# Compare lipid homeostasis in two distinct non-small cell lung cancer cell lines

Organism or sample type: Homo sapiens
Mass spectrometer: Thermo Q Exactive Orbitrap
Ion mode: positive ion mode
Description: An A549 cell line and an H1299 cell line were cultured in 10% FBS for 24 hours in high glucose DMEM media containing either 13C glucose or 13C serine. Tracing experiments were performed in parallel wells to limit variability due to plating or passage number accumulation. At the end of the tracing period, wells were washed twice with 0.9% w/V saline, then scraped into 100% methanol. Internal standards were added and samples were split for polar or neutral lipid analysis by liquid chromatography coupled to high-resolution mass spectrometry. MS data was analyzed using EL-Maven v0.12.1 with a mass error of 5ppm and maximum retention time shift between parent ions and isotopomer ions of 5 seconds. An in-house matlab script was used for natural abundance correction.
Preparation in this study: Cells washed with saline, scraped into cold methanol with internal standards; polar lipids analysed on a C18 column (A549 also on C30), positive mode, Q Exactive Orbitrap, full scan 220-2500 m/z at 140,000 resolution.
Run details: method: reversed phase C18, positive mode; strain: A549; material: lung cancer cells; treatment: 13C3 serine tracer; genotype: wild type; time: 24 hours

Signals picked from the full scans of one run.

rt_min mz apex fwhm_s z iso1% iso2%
12.54 738.5884 3.0e5 20 - - -
12.54 307.2112 2.2e5 9 - - -
12.55 815.5529 2.6e6 30 - - -
12.55 837.5348 9.0e5 22 - - -
12.55 511.3964 8.1e5 19 - - -
12.55 690.5423 6.0e5 6 - - -
12.55 756.6325 5.4e5 15 1 58 -
12.55 802.5332 4.1e5 4 - - -
12.55 371.2182 3.0e5 21 - - -
12.57 780.5484 2.8e6 7 1 60 -
12.57 794.6487 1.9e6 7 1 49 -
12.57 791.5618 1.7e6 17 - - -
12.57 629.5502 1.4e6 8 - - -
12.57 563.5391 1.2e6 5 1 36 -
12.57 826.5445 1.1e6 7 1 46 53
12.57 814.5391 1.1e6 9 - - -
12.57 823.6850 8.2e5 6 1 37 -
12.57 963.9062 7.0e5 29 - - -
12.57 837.7284 6.7e5 6 1 70 -
12.57 533.5280 6.6e5 13 1 45 -
12.57 808.6197 6.3e5 4 - - -
12.57 497.3808 5.9e5 20 - - -
12.57 919.5752 4.1e5 11 - - -
12.57 699.6031 3.8e5 9 - - -
12.57 338.3409 3.6e5 20 - - -
12.57 887.6287 3.3e5 7 - - -
12.57 808.5221 3.2e5 3 - - -
12.57 707.5394 2.7e5 4 - - -
12.58 850.5895 2.2e6 7 1 53 -
12.58 732.5888 1.7e6 7 1 47 -
12.58 805.6520 1.0e6 9 1 56 -
12.58 1221.3453 6.7e5 5 1 87 55
12.58 819.6917 6.5e5 6 - - -
12.58 617.5491 6.1e5 8 - - -
12.58 1220.3437 5.2e5 5 - - -
12.58 932.5936 4.4e5 7 - - -
12.58 705.6130 4.3e5 6 - - -
12.58 665.5687 3.8e5 14 - - -
12.58 878.4810 3.8e5 5 - - -
12.58 383.3149 3.2e5 10 - - -
